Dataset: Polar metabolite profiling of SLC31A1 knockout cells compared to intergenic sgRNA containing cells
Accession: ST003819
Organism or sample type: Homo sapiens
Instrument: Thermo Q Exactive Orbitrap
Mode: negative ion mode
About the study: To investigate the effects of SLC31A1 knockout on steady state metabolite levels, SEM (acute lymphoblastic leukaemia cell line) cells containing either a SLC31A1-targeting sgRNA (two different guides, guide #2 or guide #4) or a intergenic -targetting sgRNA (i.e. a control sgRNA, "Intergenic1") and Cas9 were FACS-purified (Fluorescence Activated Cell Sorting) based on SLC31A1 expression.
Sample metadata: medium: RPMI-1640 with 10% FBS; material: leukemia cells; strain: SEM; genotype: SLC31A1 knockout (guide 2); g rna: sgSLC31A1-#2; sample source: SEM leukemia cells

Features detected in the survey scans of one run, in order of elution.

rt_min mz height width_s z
3.39 491.883 3.6e5 24 -
3.39 196.007 2.6e5 13 -
3.39 149.004 2.0e5 22 -
3.39 106.041 2.0e5 16 -
3.39 177.997 1.8e5 12 -
3.39 119.025 1.8e5 31 -
3.39 212.002 1.1e5 15 -
3.41 480.891 4.3e5 20 -
3.41 96.977 2.4e5 20 -
3.41 129.056 2.1e5 20 -
3.41 85.029 1.6e5 14 -
3.41 185.987 1.2e5 5 -
3.42 918.831 5.7e5 16 1
3.42 458.942 4.4e5 23 -
3.42 458.936 3.8e5 13 -
3.42 940.815 1.9e5 15 -
3.42 170.009 1.5e5 9 -
3.42 137.024 1.3e5 17 -
3.44 584.908 1.3e6 10 1
3.44 148.988 9.6e5 42 -
3.44 392.985 6.8e5 25 -
3.44 149.991 5.4e5 39 -
3.44 168.030 3.1e5 10 -
3.44 138.002 1.4e5 17 -
3.46 365.975 1.4e6 27 -
3.46 552.934 1.2e6 12 -
3.46 178.985 1.2e6 29 -
3.46 118.030 5.3e5 101 -
3.46 89.024 3.5e5 29 -
3.46 350.976 2.0e5 16 -
3.48 178.984 1.5e6 36 -
3.48 462.899 7.3e5 37 -
3.48 121.983 7.1e5 42 -
3.48 348.981 5.9e5 13 -
3.48 148.946 4.1e5 56 -
3.48 96.960 2.3e5 13 -
3.50 180.999 3.4e5 16 -
3.50 400.949 3.3e5 28 -
3.50 167.994 3.1e5 16 -
3.50 138.990 3.0e5 9 -
3.50 672.909 2.2e5 14 -
3.52 553.940 3.0e5 10 -
3.52 319.970 2.7e5 19 -
3.54 367.972 3.1e5 7 -
3.54 554.932 2.4e5 6 -
3.54 303.974 1.6e5 21 -
3.54 307.962 1.3e5 7 -
3.56 174.997 3.4e5 71 -
3.58 887.862 5.5e5 22 -
3.58 908.840 4.8e5 10 -
3.58 138.022 1.9e5 13 -
3.60 213.982 7.5e5 226 -
3.60 87.045 2.9e5 15 -
3.60 153.959 2.2e5 8 -
3.60 74.003 1.8e5 16 -
3.62 608.888 3.0e5 15 -
3.62 404.929 2.0e5 5 -
3.62 114.729 1.5e5 27 -
3.64 96.999 9.0e5 101 -
3.64 216.933 6.3e5 35 -
3.64 106.995 2.6e5 8 -
3.64 138.990 2.4e5 8 -
3.64 94.989 2.2e5 21 -
3.64 149.004 1.7e5 10 -
3.66 877.871 4.2e5 9 -
3.66 78.011 2.8e5 88 -
3.67 152.984 7.3e5 12 -
3.67 113.960 6.9e5 8 -
3.67 178.979 3.1e5 20 -
3.67 194.004 3.0e5 13 -
3.67 82.983 2.0e5 9 -
3.69 888.857 7.3e5 18 -
3.69 295.964 6.3e5 24 -
3.69 80.965 5.6e5 163 -
3.69 151.001 3.8e5 28 -
3.69 221.022 3.8e5 36 -
3.69 94.990 3.7e5 13 -
3.71 876.869 1.2e6 20 -
3.71 414.920 5.2e5 39 -
3.71 167.988 2.7e5 31 -
3.73 94.996 7.3e5 12 -
3.73 335.947 5.2e5 21 -
3.73 183.953 3.1e5 10 -
3.73 81.976 2.7e5 30 -
3.75 427.170 9.6e5 9 -
3.75 448.920 4.6e5 15 -
3.75 878.866 4.1e5 20 -
3.75 101.024 4.0e5 14 -
3.75 263.954 3.6e5 15 -
3.75 296.956 2.8e5 12 -
3.77 95.014 7.9e5 29 -
3.77 76.970 7.8e5 97 -
3.77 140.971 3.1e5 17 -
3.77 165.989 2.8e5 29 -
3.77 174.997 2.6e5 6 -
3.77 153.959 2.3e5 8 -
3.79 169.008 8.3e5 31 -
3.79 153.988 7.8e5 15 -
3.79 154.966 7.0e5 5 -
3.79 143.958 5.1e5 18 -
3.79 178.928 5.0e5 18 -
3.79 230.962 4.9e5 18 -
3.79 184.953 4.5e5 9 -
3.79 364.991 2.7e5 14 -
3.79 157.962 2.6e5 16 -
3.81 293.952 5.9e5 25 -
3.81 106.995 4.9e5 9 -
3.81 99.009 3.2e5 7 -
3.81 194.987 3.0e5 9 -
3.81 186.972 2.2e5 6 -
3.83 426.984 7.3e5 16 -
3.83 172.954 6.6e5 28 -
3.83 124.003 3.0e5 51 -
3.83 168.988 2.5e5 10 -
3.85 426.898 1.3e6 24 -
3.85 156.966 1.1e6 29 -
3.85 113.960 1.0e6 21 -
3.85 426.709 8.6e5 10 -
3.85 199.948 7.4e5 28 -
3.85 290.957 6.7e5 31 -
3.85 127.967 5.5e5 13 -
3.85 125.978 3.5e5 28 -
3.85 105.022 3.5e5 16 -
3.85 150.998 2.9e5 24 -
3.85 187.965 2.8e5 17 -
3.87 426.976 1.3e6 26 -
3.87 92.014 1.2e6 47 -
3.87 427.174 9.6e5 15 -
3.87 260.923 6.5e5 38 -
3.87 858.884 4.1e5 17 -
3.87 138.990 3.8e5 5 -
3.87 79.019 3.3e5 13 -
3.87 91.437 3.1e5 5 -
3.89 144.959 1.2e6 33 -
3.89 94.996 7.6e5 9 -
3.89 212.965 6.8e5 18 -
3.89 179.976 5.3e5 93 -
3.90 106.736 1.2e6 31 -
3.90 165.997 9.2e5 107 -
3.90 117.019 8.7e5 10 -
3.90 109.987 5.3e5 16 -
3.90 127.976 4.5e5 22 -
3.92 844.898 9.1e5 11 -
3.92 291.949 7.9e5 17 -
3.92 81.976 4.0e5 5 -
3.92 95.991 3.6e5 9 -
3.94 139.963 1.1e6 14 -
3.94 395.169 1.0e6 6 -
3.96 164.993 4.9e5 6 -
3.96 92.998 4.6e5 24 -
3.96 148.946 3.1e5 20 -
3.98 152.984 1.4e6 25 -
3.98 127.971 1.2e6 32 -
3.98 108.975 1.0e6 43 -
3.98 345.001 7.4e5 8 -
3.98 126.990 7.2e5 17 -
4.00 187.948 6.1e5 26 -
4.00 91.437 5.6e5 8 -
4.00 826.912 5.5e5 7 -
4.02 494.889 1.0e6 21 -
4.02 108.003 6.2e5 7 -
4.04 233.977 6.8e5 8 -
4.06 141.955 1.4e6 33 -
4.06 87.996 1.1e6 7 -
4.06 229.954 9.4e5 30 -
4.06 137.978 7.5e5 13 -
4.06 261.989 6.9e5 8 -
4.10 416.948 7.4e5 13 -
4.12 394.878 1.3e6 11 -
4.13 350.964 8.8e5 9 -
4.15 395.045 1.3e6 8 -
4.15 258.024 1.2e6 9 -
4.15 201.996 8.7e5 9 -
4.19 95.014 1.1e6 5 -
4.19 167.988 1.0e6 16 -
4.19 197.980 7.8e5 16 -
4.21 153.946 9.6e5 7 -
4.23 236.968 1.1e6 9 -
4.35 305.978 1.2e6 17 -
4.38 202.995 1.5e6 9 -
4.38 165.979 1.0e6 9 -
4.42 155.989 1.2e6 8 -
4.44 202.014 1.3e6 6 -
4.50 177.002 1.2e6 12 -
4.52 259.096 1.4e6 15 -
4.63 275.013 1.4e6 9 -
4.69 199.991 1.2e6 14 -
4.73 88.218 1.4e6 15 -
4.77 146.007 1.4e6 10 -
4.79 156.996 1.4e6 36 -
5.27 108.003 1.4e6 16 -
5.34 138.968 1.3e6 8 -
5.34 200.984 1.2e6 6 -
5.40 396.934 1.4e6 12 -
5.42 167.988 1.1e6 7 -
5.44 196.041 1.2e6 10 -
5.46 246.023 1.4e6 10 -
5.46 814.921 9.8e5 9 -
5.46 123.009 7.6e5 17 -
5.46 586.983 6.1e5 12 -
